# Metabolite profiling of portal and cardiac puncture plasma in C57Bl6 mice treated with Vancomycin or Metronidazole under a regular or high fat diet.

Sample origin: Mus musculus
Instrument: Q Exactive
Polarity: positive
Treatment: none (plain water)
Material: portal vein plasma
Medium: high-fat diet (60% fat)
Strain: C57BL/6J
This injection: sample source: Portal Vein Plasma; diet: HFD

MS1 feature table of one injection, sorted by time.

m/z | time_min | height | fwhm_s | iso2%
736.581 | 1.50 | 1.6e5 | 5 | -
367.333 | 1.51 | 6.8e5 | 8 | 37
175.147 | 1.51 | 2.9e5 | 7 | -
706.607 | 1.51 | 1.6e5 | 6 | -
295.224 | 1.52 | 5.7e5 | 6 | -
161.132 | 1.52 | 4.1e5 | 7 | -
149.132 | 1.52 | 2.0e5 | 8 | -
768.570 | 1.52 | 2.0e5 | 5 | 24
319.224 | 1.52 | 3.2e5 | 6 | -
243.209 | 1.52 | 2.9e5 | 7 | -
515.410 | 1.52 | 2.7e5 | 5 | -
293.209 | 1.52 | 1.9e5 | 7 | -
776.224 | 1.53 | 5.9e5 | 3 | 55
688.596 | 1.53 | 3.2e5 | 7 | -
76.733 | 1.53 | 3.2e5 | 6 | -
147.116 | 1.53 | 2.9e5 | 7 | -
76.732 | 1.53 | 2.2e5 | 6 | -
684.197 | 1.53 | 2.1e5 | 3 | 53
662.566 | 1.53 | 1.8e5 | 4 | -
79.400 | 1.53 | 1.7e5 | 7 | -
666.613 | 1.53 | 1.4e6 | 8 | -
532.436 | 1.53 | 7.2e5 | 5 | -
658.536 | 1.53 | 6.4e5 | 5 | -
610.179 | 1.53 | 4.5e5 | 3 | 35
219.173 | 1.53 | 4.3e5 | 6 | -
660.551 | 1.53 | 3.6e5 | 5 | -
383.328 | 1.53 | 3.3e5 | 14 | -
708.505 | 1.53 | 3.3e5 | 5 | -
684.548 | 1.53 | 1.8e5 | 5 | -
635.539 | 1.53 | 1.7e5 | 5 | -
702.206 | 1.54 | 8.2e5 | 3 | 49
536.162 | 1.54 | 7.9e5 | 3 | 32
680.474 | 1.55 | 1.7e6 | 5 | 10
638.332 | 1.55 | 8.2e5 | 5 | -
682.534 | 1.55 | 2.5e5 | 5 | -
339.287 | 1.55 | 2.0e5 | 6 | -
344.225 | 1.55 | 1.9e5 | 78 | -
709.509 | 1.55 | 1.7e5 | 4 | -
621.305 | 1.55 | 5.9e5 | 5 | 12
636.551 | 1.55 | 4.4e5 | 5 | -
634.535 | 1.55 | 3.5e5 | 5 | -
610.535 | 1.55 | 1.8e5 | 5 | -
628.189 | 1.56 | 1.0e6 | 3 | 39
638.567 | 1.56 | 1.9e5 | 5 | -
373.094 | 1.57 | 2.4e5 | 4 | -
423.344 | 1.57 | 2.5e5 | 5 | -
516.425 | 1.57 | 2.0e5 | 5 | -
554.172 | 1.57 | 9.5e5 | 3 | 33
371.098 | 1.58 | 1.4e6 | 4 | -
223.062 | 1.58 | 6.4e5 | 5 | -
419.313 | 1.58 | 5.1e5 | 4 | -
447.344 | 1.58 | 2.8e5 | 5 | -
445.117 | 1.58 | 2.5e5 | 6 | -
371.313 | 1.58 | 2.6e5 | 6 | -
637.300 | 1.59 | 1.5e6 | 5 | -
531.271 | 1.59 | 1.1e6 | 4 | 8
391.281 | 1.59 | 9.1e5 | 4 | -
548.298 | 1.59 | 8.8e5 | 4 | 8
363.250 | 1.59 | 5.7e5 | 4 | -
297.080 | 1.59 | 3.4e5 | 4 | -
393.203 | 1.59 | 2.4e5 | 5 | -
488.391 | 1.59 | 2.0e5 | 5 | -
576.328 | 1.59 | 1.8e5 | 4 | -
409.181 | 1.59 | 1.6e5 | 4 | -
202.016 | 1.59 | 6.2e5 | 3 | -
682.357 | 1.59 | 4.1e5 | 5 | -
300.199 | 1.59 | 4.0e5 | 77 | -
248.021 | 1.59 | 3.5e5 | 3 | -
475.376 | 1.59 | 3.2e5 | 4 | -
463.128 | 1.60 | 4.0e5 | 3 | 24
377.226 | 1.60 | 3.9e5 | 4 | 12
473.315 | 1.60 | 2.0e5 | 3 | -
480.154 | 1.60 | 1.9e5 | 3 | 35
190.070 | 1.60 | 1.7e5 | 4 | -
447.381 | 1.60 | 1.7e5 | 5 | -
745.509 | 1.60 | 3.2e5 | 4 | -
130.060 | 1.61 | 1.8e5 | 10 | -
407.349 | 1.61 | 1.7e5 | 4 | -
172.114 | 1.61 | 1.3e6 | 5 | 5
403.230 | 1.61 | 8.3e5 | 4 | -
420.329 | 1.61 | 6.9e5 | 4 | -
460.360 | 1.61 | 4.7e5 | 3 | -
558.396 | 1.61 | 3.1e5 | 4 | -
431.349 | 1.61 | 2.9e5 | 4 | -
474.376 | 1.61 | 2.7e5 | 5 | -
788.280 | 1.61 | 2.1e5 | 4 | -
405.370 | 1.61 | 2.1e5 | 5 | -
329.157 | 1.61 | 1.7e5 | 4 | -
127.111 | 1.61 | 1.7e5 | 5 | -
446.345 | 1.62 | 3.6e5 | 4 | -
397.292 | 1.62 | 3.1e5 | 4 | -
353.118 | 1.62 | 3.0e5 | 4 | -
746.498 | 1.62 | 2.5e5 | 3 | -
732.483 | 1.62 | 2.5e5 | 4 | -
461.396 | 1.62 | 2.3e5 | 4 | -
432.329 | 1.62 | 1.6e6 | 4 | 5
415.302 | 1.62 | 1.4e6 | 4 | -
530.366 | 1.62 | 1.0e6 | 4 | -
149.023 | 1.62 | 8.6e5 | 4 | -
556.271 | 1.62 | 7.7e5 | 3 | -
532.382 | 1.62 | 2.8e5 | 4 | -
723.422 | 1.62 | 2.7e5 | 3 | -
437.284 | 1.62 | 2.3e5 | 3 | -
313.141 | 1.62 | 2.2e5 | 3 | -
430.313 | 1.62 | 5.9e5 | 3 | -
337.141 | 1.62 | 4.6e5 | 3 | -
205.085 | 1.62 | 3.4e5 | 3 | -
413.287 | 1.62 | 3.2e5 | 4 | -
251.045 | 1.62 | 2.8e5 | 3 | -
172.169 | 1.62 | 1.8e5 | 3 | -
345.254 | 1.62 | 1.8e5 | 3 | -
546.398 | 1.62 | 1.6e5 | 5 | -
458.344 | 1.62 | 1.5e5 | 3 | -
718.467 | 1.63 | 2.0e6 | 4 | 11
204.086 | 1.63 | 4.3e5 | 6 | -
489.208 | 1.63 | 2.5e5 | 3 | -
401.287 | 1.63 | 2.3e5 | 4 | -
544.382 | 1.63 | 2.2e5 | 5 | -
534.267 | 1.63 | 2.0e5 | 2 | -
353.136 | 1.63 | 1.8e5 | 3 | -
388.209 | 1.63 | 2.7e6 | 2 | 3
182.080 | 1.63 | 1.5e6 | 3 | -
506.236 | 1.63 | 1.5e6 | 3 | -
279.157 | 1.63 | 1.1e6 | 3 | -
365.133 | 1.63 | 1.0e6 | 2 | -
150.054 | 1.63 | 6.0e5 | 3 | -
512.283 | 1.63 | 5.4e5 | 2 | -
668.250 | 1.63 | 3.8e5 | 3 | -
418.313 | 1.63 | 3.7e5 | 4 | -
467.225 | 1.63 | 2.1e5 | 3 | -
171.137 | 1.63 | 2.1e5 | 5 | -
381.107 | 1.63 | 1.6e5 | 1 | -
518.366 | 1.64 | 5.9e5 | 5 | -
414.225 | 1.64 | 3.8e5 | 3 | -
387.271 | 1.64 | 3.7e5 | 3 | -
590.386 | 1.64 | 2.8e5 | 5 | -
695.392 | 1.64 | 2.4e5 | 2 | -
220.135 | 1.64 | 2.3e5 | 3 | -
395.204 | 1.64 | 2.2e5 | 3 | -
105.033 | 1.64 | 1.1e6 | 3 | -
321.164 | 1.64 | 6.8e5 | 2 | -
704.452 | 1.64 | 6.2e5 | 3 | -
116.052 | 1.64 | 4.8e5 | 3 | -
690.436 | 1.65 | 1.9e6 | 3 | 9
531.405 | 1.65 | 1.8e6 | 3 | 6
404.298 | 1.65 | 8.5e5 | 3 | -
445.365 | 1.65 | 6.6e5 | 8 | -
776.508 | 1.65 | 6.3e5 | 3 | 10
164.033 | 1.65 | 5.9e5 | 2 | -
390.282 | 1.65 | 5.5e5 | 3 | -
443.309 | 1.65 | 4.1e5 | 3 | -
269.097 | 1.65 | 4.0e5 | 3 | -
504.278 | 1.65 | 2.8e5 | 2 | -
618.416 | 1.65 | 2.5e5 | 4 | -
446.236 | 1.65 | 2.3e5 | 2 | -
221.116 | 1.65 | 2.0e5 | 3 | -
416.297 | 1.65 | 2.0e5 | 2 | -
748.476 | 1.65 | 1.6e5 | 3 | -
297.056 | 1.65 | 1.6e5 | 3 | -
446.308 | 1.65 | 1.1e6 | 5 | -
676.420 | 1.65 | 1.1e6 | 3 | 13
442.168 | 1.65 | 5.4e5 | 2 | -
373.256 | 1.65 | 5.0e5 | 3 | -
227.199 | 1.65 | 4.7e5 | 5 | -
376.266 | 1.65 | 4.4e5 | 3 | -
297.240 | 1.65 | 4.0e5 | 4 | -
359.240 | 1.65 | 3.8e5 | 3 | -
330.261 | 1.65 | 3.5e5 | 4 | -
402.281 | 1.65 | 2.9e5 | 3 | -
149.059 | 1.65 | 2.4e5 | 3 | -
734.271 | 1.65 | 2.2e5 | 3 | -
459.380 | 1.65 | 2.1e5 | 3 | -
429.282 | 1.65 | 1.9e5 | 4 | -
476.355 | 1.65 | 1.7e5 | 5 | -
469.386 | 1.65 | 1.5e5 | 4 | -
662.406 | 1.66 | 1.4e6 | 2 | 9
299.256 | 1.66 | 5.5e5 | 5 | -
199.168 | 1.66 | 4.9e5 | 4 | -
578.255 | 1.66 | 4.2e5 | 4 | -
281.245 | 1.66 | 3.8e5 | 5 | -
604.401 | 1.66 | 3.4e5 | 4 | -
419.240 | 1.66 | 3.0e5 | 3 | -
501.339 | 1.66 | 2.5e5 | 3 | -
347.222 | 1.66 | 2.3e5 | 3 | -
225.183 | 1.66 | 2.2e5 | 4 | -
269.246 | 1.66 | 2.1e5 | 3 | -
283.142 | 1.66 | 2.0e5 | 3 | -
461.361 | 1.66 | 1.7e5 | 6 | -
460.323 | 1.66 | 1.7e5 | 7 | -
473.308 | 1.66 | 1.9e6 | 3 | -
504.350 | 1.66 | 8.3e5 | 4 | -
223.168 | 1.66 | 7.4e5 | 4 | -
648.390 | 1.66 | 6.6e5 | 3 | -
380.222 | 1.66 | 4.0e5 | 3 | -
264.052 | 1.66 | 3.7e5 | 2 | -
487.323 | 1.66 | 3.6e5 | 3 | -
455.297 | 1.66 | 3.6e5 | 3 | -
559.380 | 1.66 | 3.5e5 | 3 | -
184.096 | 1.66 | 3.4e5 | 3 | -
495.290 | 1.66 | 3.3e5 | 2 | -
590.422 | 1.66 | 2.7e5 | 4 | -
251.199 | 1.66 | 2.2e5 | 5 | -
250.036 | 1.66 | 2.1e5 | 3 | -
502.262 | 1.66 | 2.1e5 | 6 | -
604.437 | 1.66 | 2.0e5 | 4 | -
463.375 | 1.66 | 1.9e5 | 4 | -
562.356 | 1.66 | 1.9e5 | 4 | -
250.986 | 1.66 | 1.7e5 | 5 | -
385.344 | 1.66 | 3.4e5 | 3 | -
165.090 | 1.66 | 2.6e5 | 5 | -
106.065 | 1.66 | 2.4e5 | 6 | -
474.339 | 1.66 | 2.1e5 | 5 | -
303.229 | 1.66 | 2.0e5 | 3 | -
521.418 | 1.66 | 1.8e5 | 3 | -
581.362 | 1.66 | 1.6e5 | 2 | -
614.239 | 1.67 | 2.2e5 | 6 | -
666.613 | 1.67 | 1.2e6 | 4 | -
135.116 | 1.67 | 3.3e5 | 4 | -
481.274 | 1.67 | 3.2e5 | 2 | -
285.092 | 1.67 | 2.7e5 | 4 | -
460.267 | 1.67 | 2.7e5 | 3 | -
576.407 | 1.68 | 2.5e6 | 4 | 8
476.319 | 1.68 | 2.4e6 | 5 | 5
223.987 | 1.68 | 6.9e5 | 6 | -
634.375 | 1.68 | 5.2e5 | 4 | -
441.282 | 1.68 | 5.0e5 | 4 | -
161.132 | 1.68 | 4.1e5 | 3 | -
121.101 | 1.68 | 2.6e5 | 3 | -
147.116 | 1.68 | 2.4e5 | 4 | -
203.178 | 1.68 | 2.0e5 | 2 | -
92.336 | 1.68 | 1.7e5 | 2 | -
567.346 | 1.68 | 1.6e5 | 4 | -
553.332 | 1.68 | 2.5e6 | 4 | -
467.259 | 1.68 | 2.5e6 | 4 | -
459.292 | 1.68 | 1.9e6 | 4 | -
562.391 | 1.68 | 1.3e6 | 4 | -
502.241 | 1.68 | 8.2e5 | 4 | -
545.366 | 1.68 | 3.1e5 | 5 | -
516.350 | 1.68 | 2.7e5 | 6 | -
243.209 | 1.68 | 2.6e5 | 4 | -
383.364 | 1.68 | 1.9e5 | 3 | -
219.209 | 1.68 | 1.7e5 | 3 | -
257.225 | 1.68 | 1.7e5 | 2 | -
527.355 | 1.68 | 1.6e5 | 4 | -
175.147 | 1.69 | 3.2e5 | 4 | -
432.292 | 1.69 | 1.9e5 | 8 | -
391.282 | 1.70 | 1.7e6 | 3 | -
373.271 | 1.70 | 8.4e5 | 3 | -
432.266 | 1.70 | 7.6e5 | 2 | -
563.394 | 1.70 | 4.4e5 | 5 | -
555.336 | 1.70 | 1.6e5 | 3 | -
513.339 | 1.70 | 2.4e6 | 4 | 7
539.316 | 1.70 | 5.3e5 | 4 | -
502.334 | 1.70 | 4.4e5 | 5 | -
413.214 | 1.70 | 3.3e5 | 8 | -
355.261 | 1.70 | 3.2e5 | 2 | -
648.548 | 1.70 | 1.7e5 | 3 | -
453.164 | 1.70 | 1.6e5 | 2 | -
359.157 | 1.70 | 1.6e5 | 5 | -
517.334 | 1.71 | 1.2e6 | 3 | -
449.146 | 1.71 | 2.8e5 | 4 | -
546.362 | 1.71 | 2.2e5 | 3 | -
678.399 | 1.71 | 1.8e5 | 3 | -
569.305 | 1.71 | 1.7e5 | 2 | -
396.238 | 1.71 | 1.7e5 | 2 | -
353.245 | 1.71 | 2.4e6 | 3 | -
413.250 | 1.71 | 1.3e6 | 3 | -
317.194 | 1.71 | 1.3e6 | 4 | -
334.220 | 1.71 | 1.2e6 | 5 | -
453.243 | 1.71 | 5.0e5 | 3 | -
418.277 | 1.71 | 4.0e5 | 7 | -
320.204 | 1.71 | 3.8e5 | 6 | -
606.344 | 1.71 | 2.8e5 | 4 | -
394.223 | 1.71 | 2.7e5 | 2 | -
409.328 | 1.71 | 1.8e5 | 2 | -
499.323 | 1.72 | 8.4e5 | 3 | -
279.230 | 1.72 | 4.5e5 | 10 | -
620.359 | 1.72 | 3.8e5 | 4 | -
348.235 | 1.72 | 3.8e5 | 7 | -
303.178 | 1.72 | 2.3e5 | 5 | -
541.274 | 1.72 | 2.3e5 | 2 | -
510.220 | 1.72 | 2.2e5 | 6 | -
219.194 | 1.72 | 2.0e5 | 4 | -
611.498 | 1.72 | 1.8e5 | 3 | -
345.261 | 1.72 | 1.6e5 | 3 | -
488.319 | 1.72 | 2.4e6 | 4 | -
399.235 | 1.72 | 2.3e6 | 3 | -
474.303 | 1.72 | 1.9e6 | 4 | -
458.271 | 1.72 | 1.4e6 | 3 | -
439.228 | 1.72 | 1.3e6 | 3 | -
465.243 | 1.72 | 1.3e6 | 5 | -
431.297 | 1.72 | 1.0e6 | 5 | -
448.324 | 1.72 | 8.1e5 | 3 | -
315.132 | 1.72 | 7.7e5 | 5 | -
646.536 | 1.72 | 6.7e5 | 3 | -
345.225 | 1.72 | 5.7e5 | 4 | -
180.101 | 1.72 | 3.0e5 | 4 | -
655.271 | 1.72 | 2.6e5 | 6 | -
325.250 | 1.72 | 2.6e5 | 3 | -
301.153 | 1.72 | 1.8e5 | 2 | -
271.204 | 1.72 | 1.7e5 | 2 | -
418.173 | 1.72 | 8.2e5 | 4 | -
331.245 | 1.72 | 5.3e5 | 4 | -
362.251 | 1.72 | 5.0e5 | 3 | -
518.333 | 1.72 | 4.4e5 | 4 | -
522.235 | 1.72 | 2.8e5 | 3 | -
122.059 | 1.72 | 2.4e5 | 3 | -
639.240 | 1.72 | 1.6e5 | 2 | -
306.189 | 1.73 | 8.4e5 | 4 | -
313.235 | 1.73 | 4.9e5 | 5 | -
388.266 | 1.73 | 3.6e5 | 5 | -
646.608 | 1.73 | 2.5e5 | 2 | -
203.090 | 1.73 | 2.2e5 | 2 | -
489.303 | 1.73 | 2.7e6 | 3 | -
385.219 | 1.73 | 1.4e6 | 3 | -
511.285 | 1.73 | 1.0e6 | 4 | -
425.212 | 1.73 | 7.3e5 | 3 | -
144.981 | 1.73 | 6.9e5 | 1 | -
277.126 | 1.73 | 6.1e5 | 4 | -
86.096 | 1.73 | 6.0e5 | 3 | -
650.639 | 1.73 | 5.6e5 | 3 | -
451.227 | 1.73 | 5.3e5 | 4 | -
388.157 | 1.73 | 4.5e5 | 4 | -
399.271 | 1.73 | 4.2e5 | 4 | -
630.612 | 1.73 | 3.4e5 | 3 | -
404.261 | 1.73 | 3.0e5 | 7 | -
636.624 | 1.73 | 2.8e5 | 2 | -
214.121 | 1.73 | 1.9e5 | 2 | -
687.295 | 1.73 | 1.7e5 | 1 | -
471.292 | 1.74 | 2.3e6 | 3 | -
317.230 | 1.74 | 1.4e6 | 4 | -
648.624 | 1.74 | 9.8e5 | 3 | -
430.240 | 1.74 | 5.8e5 | 4 | -
302.230 | 1.74 | 2.9e5 | 5 | -
521.212 | 1.74 | 1.9e5 | 3 | -
602.583 | 1.74 | 1.8e5 | 2 | -
360.235 | 1.75 | 2.7e6 | 4 | -
267.170 | 1.75 | 2.2e6 | 3 | -
256.189 | 1.75 | 2.1e6 | 4 | -
497.269 | 1.75 | 1.6e6 | 4 | -
299.219 | 1.75 | 1.0e6 | 4 | -
420.293 | 1.75 | 1.0e6 | 3 | -
385.256 | 1.75 | 6.9e5 | 3 | -
411.196 | 1.75 | 4.9e5 | 3 | -
217.142 | 1.75 | 4.4e5 | 3 | -
425.249 | 1.75 | 4.3e5 | 5 | -
129.090 | 1.75 | 4.2e5 | 8 | -
238.179 | 1.75 | 3.8e5 | 4 | -
419.177 | 1.75 | 3.3e5 | 6 | -
385.292 | 1.75 | 2.2e5 | 3 | -
372.207 | 1.75 | 1.7e5 | 2 | -
553.237 | 1.75 | 1.7e5 | 2 | -
392.225 | 1.75 | 2.0e6 | 3 | -
622.608 | 1.75 | 1.4e6 | 3 | -
346.220 | 1.75 | 1.3e6 | 5 | -
156.137 | 1.75 | 7.8e5 | 3 | -
437.212 | 1.75 | 6.8e5 | 5 | -
620.592 | 1.75 | 4.4e5 | 3 | -
604.599 | 1.75 | 4.0e5 | 3 | -
211.108 | 1.75 | 3.5e5 | 3 | -
372.153 | 1.75 | 3.4e5 | 3 | -
273.215 | 1.75 | 3.1e5 | 3 | -
102.091 | 1.75 | 3.1e5 | 3 | -
309.131 | 1.75 | 2.9e5 | 3 | -
397.181 | 1.75 | 2.6e5 | 2 | -
287.220 | 1.75 | 2.2e5 | 3 | -
205.142 | 1.75 | 1.9e5 | 2 | -
98.984 | 1.75 | 1.8e5 | 2 | -
560.229 | 1.75 | 1.7e5 | 2 | -
138.054 | 1.75 | 1.6e5 | 2 | -
461.271 | 1.76 | 1.8e6 | 3 | -
375.199 | 1.76 | 1.2e6 | 3 | -
246.168 | 1.76 | 8.1e5 | 5 | -
139.111 | 1.76 | 4.2e5 | 5 | -
411.234 | 1.76 | 4.1e5 | 5 | -
242.173 | 1.76 | 3.6e5 | 3 | -
253.178 | 1.76 | 3.6e5 | 4 | -
397.219 | 1.76 | 3.5e5 | 5 | -
265.102 | 1.76 | 3.3e5 | 3 | -
124.111 | 1.76 | 2.8e5 | 4 | -
357.188 | 1.76 | 2.7e5 | 2 | -
343.126 | 1.76 | 2.6e5 | 4 | -
441.246 | 1.76 | 2.6e5 | 5 | -
374.251 | 1.76 | 2.6e5 | 5 | -
243.194 | 1.76 | 1.6e5 | 3 | -
483.253 | 1.76 | 1.3e6 | 4 | -
406.277 | 1.76 | 1.2e6 | 3 | -
389.251 | 1.76 | 7.0e5 | 4 | -
423.196 | 1.76 | 4.8e5 | 5 | -
251.163 | 1.76 | 3.5e5 | 5 | -
265.178 | 1.76 | 2.7e5 | 7 | -
401.338 | 1.76 | 2.4e5 | 2 | -
339.214 | 1.76 | 1.8e5 | 3 | -
383.203 | 1.76 | 1.7e5 | 6 | -
447.256 | 1.76 | 1.9e6 | 3 | -
329.147 | 1.76 | 1.2e6 | 5 | -
378.210 | 1.76 | 1.0e6 | 3 | -
371.240 | 1.76 | 1.0e6 | 3 | -
371.276 | 1.76 | 9.8e5 | 2 | -
232.153 | 1.76 | 8.8e5 | 5 | -
